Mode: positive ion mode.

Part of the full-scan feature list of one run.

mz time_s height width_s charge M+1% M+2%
182.196 1042 4.2e1 20 - - -
623.635 1042 2.7e1 4 - - -
452.405 1042 1.5e1 7 - - -
750.525 1042 1.0e1 4 - - -
715.179 1042 1.0e1 7 - - -
552.554 1043 6.1e1 8 - - -
576.558 1043 5.0e1 6 - - -
217.108 1043 2.5e1 7 - - -
229.146 1043 2.3e1 15 - - -
391.283 1043 1.8e1 8 - - -
565.548 1043 3.3e1 8 - - -
527.551 1043 1.5e1 5 - - -
513.530 1043 1.4e1 5 - - -
750.525 1043 1.0e1 4 - - -
406.336 1044 2.4e1 3 - - -
618.594 1044 5.7e1 18 - - -
634.620 1044 5.6e1 7 - - -
576.549 1044 5.5e1 6 - - -
562.536 1044 4.8e1 10 - - -
690.687 1044 2.9e1 4 - - -
519.471 1044 1.6e1 8 - - -
590.562 1045 5.0e1 12 - - -
596.608 1045 4.6e1 8 - - -
522.514 1045 3.6e1 4 - - -
226.959 1045 3.5e1 8 - - -
678.690 1045 3.2e1 8 - - -
508.484 1045 3.1e1 8 - - -
539.547 1045 2.2e1 6 - - -
670.626 1045 2.0e1 4 - - -
693.687 1045 1.4e1 5 - - -
501.426 1045 1.4e1 4 - - -
568.585 1045 5.8e1 9 - - -
662.668 1045 4.7e1 10 - - -
532.475 1045 2.3e1 4 - - -
521.503 1045 2.2e1 6 - - -
535.512 1045 2.0e1 9 - - -
326.883 1045 1.1e1 6 - - -
636.646 1046 5.6e1 18 - - -
554.565 1046 4.8e1 5 - - -
577.531 1046 3.3e1 6 - - -
663.661 1046 2.3e1 7 - - -
518.465 1046 2.0e1 5 - - -
632.610 1046 5.5e1 17 1 64 -
646.626 1046 4.4e1 4 - - -
540.555 1046 4.1e1 5 - - -
674.665 1046 3.6e1 7 - - -
537.530 1046 2.3e1 5 - - -
677.689 1046 2.1e1 7 - - -
495.477 1046 1.4e1 7 - - -
610.628 1047 5.6e1 8 - - -
146.984 1047 4.5e1 10 - - -
591.570 1047 2.8e1 14 - - -
571.502 1047 2.0e1 4 - - -
700.672 1047 2.0e1 6 - - -
586.531 1047 2.0e1 7 - - -
643.580 1047 1.4e1 5 - - -
620.620 1047 5.8e1 6 - - -
660.643 1047 4.6e1 17 - - -
621.613 1047 3.9e1 8 - - -
672.635 1047 2.8e1 7 - - -
549.518 1047 2.2e1 5 - - -
509.489 1047 1.6e1 6 - - -
538.540 1048 5.5e1 11 - - -
510.507 1048 3.4e1 7 - - -
496.478 1048 2.3e1 6 - - -
443.330 1048 1.9e1 6 - - -
467.432 1048 1.3e1 4 - - -
608.616 1048 6.0e1 4 - - -
588.547 1048 4.4e1 10 - - -
664.675 1048 3.9e1 7 - - -
141.966 1048 2.6e1 13 - - -
612.632 1048 1.6e1 4 - - -
732.709 1048 1.4e1 6 - - -
662.655 1049 4.0e1 5 - - -
506.479 1049 2.2e1 7 - - -
534.504 1049 3.1e1 4 - - -
522.508 1049 3.0e1 4 - - -
597.612 1049 2.7e1 5 - - -
558.501 1049 2.0e1 4 - - -
523.497 1049 1.9e1 6 - - -
696.656 1049 1.6e1 5 - - -
710.678 1049 1.6e1 4 - - -
533.473 1049 1.5e1 7 - - -
469.911 1049 1.0e1 3 - - -
596.601 1050 5.4e1 6 - - -
619.603 1050 3.5e1 2 - - -
688.678 1050 3.4e1 6 - - -
546.501 1050 2.9e1 7 - - -
686.657 1050 2.7e1 3 - - -
586.548 1050 2.4e1 7 - - -
661.663 1050 2.2e1 4 - - -
484.486 1050 1.9e1 8 - - -
497.485 1050 1.2e1 5 - - -
627.584 1050 1.1e1 5 - - -
315.182 1050 1.0e1 3 - - -
513.533 1050 9.6e0 4 - - -
576.545 1050 5.0e1 6 - - -
574.530 1050 4.1e1 9 - - -
602.574 1050 3.9e1 4 - - -
678.688 1050 3.1e1 6 - - -
605.586 1050 3.0e1 5 - - -
339.351 1050 2.1e1 6 - - -
673.650 1050 1.7e1 5 - - -
622.619 1051 5.4e1 4 - - -
538.541 1051 5.0e1 6 - - -
552.558 1051 5.8e1 13 - - -
273.172 1051 4.5e1 5 - - -
581.583 1051 2.5e1 6 - - -
496.489 1051 2.4e1 7 - - -
569.587 1051 2.0e1 8 - - -
547.511 1051 1.9e1 3 - - -
529.440 1051 1.5e1 5 - - -
124.089 1051 1.5e1 9 - - -
486.517 1051 1.3e1 8 - - -
594.596 1052 6.2e1 6 - - -
560.526 1052 2.7e1 5 - - -
505.468 1052 1.5e1 6 - - -
564.553 1052 5.7e1 19 1 59 -
548.525 1052 3.8e1 13 - - -
670.644 1052 2.0e1 6 - - -
613.549 1052 1.2e1 4 - - -
472.478 1052 1.0e1 3 - - -
592.581 1053 5.9e1 3 - - -
646.633 1053 5.7e1 4 - - -
536.525 1053 4.0e1 8 - - -
548.514 1053 3.5e1 3 - - -
652.656 1053 3.7e1 8 - - -
413.270 1053 3.0e1 5 - - -
546.510 1053 2.9e1 7 - - -
614.556 1053 2.8e1 9 - - -
656.628 1053 2.7e1 4 - - -
740.691 1053 1.6e1 5 - - -
694.714 1053 1.6e1 4 - - -
662.663 1054 3.8e1 3 - - -
217.105 1054 2.3e1 4 - - -
583.608 1054 2.0e1 8 - - -
480.458 1054 1.6e1 4 - - -
182.196 1054 4.4e1 7 - - -
635.640 1054 3.2e1 8 - - -
647.630 1054 2.8e1 11 - - -
700.663 1054 1.8e1 6 - - -
257.142 1054 1.2e1 10 - - -
692.713 1055 3.4e1 11 - - -
705.663 1055 1.3e1 4 - - -
232.022 1056 1.7e1 3 - - -
671.611 1056 1.7e1 3 - - -
577.561 1056 2.6e1 9 - - -
601.527 1056 1.9e1 4 - - -
124.093 1056 1.3e1 5 - - -
616.578 1057 4.0e1 10 - - -
593.585 1057 2.9e1 4 - - -
581.598 1057 2.7e1 4 - - -
102.091 1057 2.2e1 14 - - -
105.957 1057 4.1e1 10 - - -
602.567 1057 3.4e1 5 - - -
401.943 1057 3.1e1 3 - - -
129.993 1057 2.9e1 6 - - -
399.314 1057 1.7e1 6 - - -
569.573 1057 1.5e1 3 - - -
578.561 1058 6.1e1 8 - - -
469.924 1058 4.0e1 3 - - -
712.655 1058 1.5e1 6 - - -
599.513 1058 1.5e1 3 - - -
462.843 1058 1.3e1 3 - - -
192.989 1058 1.1e1 4 - - -
498.913 1058 5.8e1 9 - - -
636.643 1058 5.7e1 10 - - -
562.531 1058 4.9e1 10 - - -
605.577 1058 3.6e1 11 - - -
536.514 1058 2.9e1 4 - - -
661.647 1058 2.4e1 12 - - -
597.620 1058 2.3e1 8 - - -
726.692 1058 1.1e1 3 - - -
741.877 1059 2.8e1 7 - - -
572.521 1059 1.7e1 2 - - -
600.544 1059 1.7e1 4 - - -
575.402 1059 1.2e1 3 - - -
564.545 1059 5.3e1 5 - - -
553.553 1059 3.1e1 5 - - -
401.937 1059 2.9e1 5 - - -
646.628 1060 4.5e1 6 - - -
609.613 1060 2.9e1 5 - - -
611.628 1060 2.6e1 6 - - -
215.135 1060 2.3e1 4 - - -
480.454 1060 2.3e1 3 - - -
612.646 1060 1.9e1 3 - - -
756.700 1060 1.0e1 3 - - -
702.864 1060 5.7e1 7 - - -
469.931 1060 5.5e1 5 - - -
770.849 1060 4.3e1 3 - - -
610.633 1060 4.2e1 6 - - -
619.608 1060 2.6e1 5 - - -
541.558 1060 2.4e1 7 - - -
493.454 1060 1.2e1 5 - - -
566.883 1061 6.1e1 5 - - -
648.641 1061 5.6e1 13 - - -
632.615 1061 5.5e1 8 - - -
562.538 1061 4.6e1 8 - - -
974.818 1061 2.4e1 7 - - -
498.506 1061 1.7e1 4 - - -
1006.771 1061 1.5e1 5 - - -
622.633 1061 6.1e1 10 - - -
634.884 1061 6.1e1 8 - - -
590.569 1061 5.5e1 12 - - -
638.651 1061 4.7e1 5 - - -
674.654 1061 4.4e1 14 - - -
644.612 1061 3.8e1 12 - - -
630.589 1061 3.8e1 5 - - -
145.990 1061 2.8e1 5 - - -
217.110 1061 2.4e1 6 - - -
604.581 1062 5.3e1 13 - - -
609.449 1062 3.7e1 7 - - -
565.545 1062 3.0e1 7 - - -
591.557 1062 3.0e1 5 - - -
594.601 1062 6.6e1 10 - - -
566.898 1062 5.2e1 6 - - -
540.547 1062 4.6e1 4 - - -
630.602 1062 4.2e1 7 1 51 -
663.653 1062 3.3e1 5 - - -
539.545 1062 2.8e1 6 - - -
530.841 1062 2.2e1 9 - - -
691.681 1062 1.8e1 4 - - -
841.803 1062 1.5e1 6 - - -
610.623 1063 5.0e1 10 - - -
648.650 1063 4.9e1 5 - - -
574.531 1063 3.9e1 6 - - -
838.836 1063 3.5e1 5 - - -
672.646 1063 3.2e1 8 - - -
539.533 1063 2.1e1 7 - - -
689.680 1063 1.7e1 5 - - -
552.552 1063 5.5e1 7 - - -
633.614 1063 2.9e1 4 - - -
532.489 1063 2.6e1 13 - - -
615.567 1063 2.4e1 8 - - -
520.486 1063 2.4e1 7 - - -
659.621 1063 2.2e1 5 - - -
657.611 1063 2.0e1 9 - - -
533.486 1063 1.8e1 6 - - -
493.468 1063 1.1e1 4 - - -
624.636 1064 5.2e1 8 - - -
548.516 1064 3.3e1 3 - - -
595.599 1064 3.2e1 7 - - -
583.601 1064 2.4e1 3 - - -
215.131 1064 2.4e1 7 - - -
696.624 1064 2.3e1 4 - - -
698.649 1064 2.0e1 4 - - -
544.468 1064 1.7e1 4 - - -
229.151 1064 1.6e1 7 - - -
667.589 1064 1.2e1 3 - - -
606.602 1064 6.6e1 5 - - -
580.578 1064 5.5e1 4 - - -
550.533 1064 4.7e1 11 - - -
651.663 1064 2.8e1 5 - - -
686.644 1064 2.8e1 5 - - -
802.794 1064 2.7e1 2 - - -
487.374 1064 1.8e1 6 - - -
519.469 1064 1.8e1 3 - - -
549.512 1064 1.7e1 4 - - -
511.496 1064 1.7e1 5 - - -
592.585 1065 6.3e1 8 - - -
658.623 1065 4.0e1 9 - - -
611.635 1065 3.4e1 5 - - -
546.510 1065 2.9e1 9 - - -
700.651 1065 2.4e1 3 - - -
538.544 1065 5.1e1 5 - - -
650.646 1065 4.8e1 9 - - -
510.500 1065 4.2e1 5 - - -
676.664 1065 4.0e1 12 1 61 -
616.590 1065 3.9e1 5 - - -
534.507 1065 3.4e1 10 - - -
589.541 1065 2.9e1 4 - - -
602.561 1065 2.8e1 4 - - -
572.528 1065 2.5e1 3 - - -
561.527 1065 1.7e1 4 - - -
124.094 1065 1.2e1 5 - - -
443.336 1065 1.2e1 3 - - -
662.660 1066 4.6e1 9 - - -
536.522 1066 4.3e1 9 - - -
631.596 1066 3.1e1 4 - - -
512.530 1066 2.9e1 5 - - -
508.497 1066 2.7e1 4 - - -
406.329 1066 2.3e1 7 - - -
506.470 1066 2.3e1 3 - - -
542.564 1066 2.2e1 5 - - -
563.536 1066 2.0e1 4 - - -
608.619 1067 6.4e1 5 - - -
594.594 1067 5.6e1 3 - - -
552.548 1067 5.5e1 4 - - -
524.514 1067 4.0e1 4 - - -
690.685 1067 3.3e1 4 - - -
526.529 1067 3.2e1 2 - - -
640.594 1067 2.0e1 4 - - -
105.959 1068 5.7e1 8 - - -
660.648 1068 3.6e1 5 - - -
649.647 1069 3.6e1 15 - - -
684.640 1069 2.9e1 8 - - -
117.965 1069 6.4e1 2 - - -
273.895 1069 5.1e1 3 - - -
285.900 1069 4.5e1 3 - - -
371.809 1069 3.6e1 3 - - -
243.892 1070 6.6e1 5 - - -
137.971 1070 6.2e1 2 - - -
404.806 1070 5.3e1 4 - - -
178.998 1070 5.0e1 2 - - -
411.808 1070 3.1e1 2 - - -
195.998 1070 3.0e1 3 - - -
284.914 1070 5.0e1 4 - - -
163.995 1070 3.9e1 4 - - -
167.990 1070 1.9e1 5 - - -
259.886 1071 6.5e1 4 - - -
169.982 1071 5.6e1 15 - - -
159.973 1071 4.8e1 5 - - -
126.968 1071 3.5e1 5 - - -
143.967 1072 6.6e1 6 - - -
178.995 1072 2.6e1 2 - - -
358.814 1073 3.6e1 6 - - -
137.974 1073 3.5e1 4 - - -
109.025 1073 2.2e1 4 - - -
268.903 1073 1.4e1 4 - - -
296.874 1074 2.2e1 4 - - -
291.871 1074 2.1e1 4 - - -
199.987 1074 2.9e1 6 - - -
131.974 1074 1.6e1 5 - - -
299.907 1075 5.7e1 9 - - -
110.522 1075 4.5e1 7 - - -
126.964 1075 2.8e1 4 - - -
110.523 1075 4.4e1 10 - - -
259.895 1076 5.1e1 3 - - -
171.996 1076 4.7e1 12 - - -
109.022 1076 2.3e1 9 - - -
375.797 1076 1.7e1 5 - - -
158.009 1076 1.3e1 7 - - -
125.472 1076 1.3e1 9 - - -
268.896 1076 1.1e1 3 - - -
306.915 1076 1.0e1 3 - - -
494.816 1077 4.4e1 9 - - -
328.898 1077 1.6e1 3 - - -
136.467 1077 1.0e1 4 - - -
494.810 1077 4.1e1 5 - - -
138.995 1077 3.2e1 12 - - -
127.456 1077 1.4e1 5 - - -
171.998 1078 5.7e1 8 - - -
480.727 1078 3.2e1 11 - - -
146.983 1078 2.5e1 3 - - -
449.783 1078 2.3e1 5 - - -
206.435 1078 1.9e1 6 - - -
127.460 1078 1.9e1 15 - - -
163.998 1078 1.8e1 4 - - -
176.978 1078 1.3e1 6 - - -
114.971 1079 6.5e1 13 - - -
259.890 1079 5.5e1 7 - - -
144.986 1079 3.5e1 13 - - -
145.983 1079 1.7e1 4 - - -
153.986 1079 1.4e1 4 - - -
318.795 1079 3.4e1 3 - - -
129.961 1079 1.9e1 6 - - -
470.749 1080 1.0e1 4 - - -
300.904 1080 3.3e1 6 - - -
276.903 1080 3.0e1 7 - - -
404.803 1080 2.3e1 4 - - -
295.894 1080 1.6e1 4 - - -
245.871 1080 1.0e1 6 - - -
134.478 1080 1.0e1 6 - - -
275.894 1081 5.3e1 9 - - -
288.893 1081 3.1e1 8 - - -
185.923 1081 1.8e1 6 - - -
406.795 1081 2.9e1 7 - - -
125.965 1082 1.1e1 4 - - -
140.962 1082 3.2e1 8 - - -
509.726 1082 3.0e1 8 - - -
525.713 1082 1.9e1 4 - - -
136.467 1082 1.3e1 4 - - -
185.987 1083 4.8e1 10 - - -
217.868 1083 2.1e1 3 - - -
481.749 1083 1.6e1 3 - - -
413.787 1083 1.0e1 8 - - -
305.901 1083 3.4e1 10 - - -
218.873 1083 2.2e1 9 - - -
151.955 1083 1.4e1 5 - - -
318.797 1084 4.8e1 2 - - -
193.919 1084 2.0e1 5 - - -
410.784 1084 2.0e1 5 - - -
127.973 1084 1.3e1 5 - - -
256.895 1084 3.5e1 14 - - -
172.963 1085 1.1e1 4 - - -
115.971 1085 4.2e1 10 - - -
318.800 1086 3.5e1 5 - - -
202.010 1086 1.5e1 5 - - -
102.095 1086 1.5e1 9 - - -
112.960 1086 3.3e1 6 - - -
398.753 1086 1.1e1 7 - - -
264.876 1086 1.0e1 5 - - -
293.859 1087 2.3e1 7 - - -
217.862 1087 1.5e1 5 - - -
259.897 1087 4.2e1 4 - - -
143.967 1087 3.9e1 4 - - -
453.796 1087 2.9e1 5 - - -
481.731 1088 1.8e1 4 - - -
141.003 1089 1.1e1 5 - - -
140.958 1089 2.1e1 4 - - -
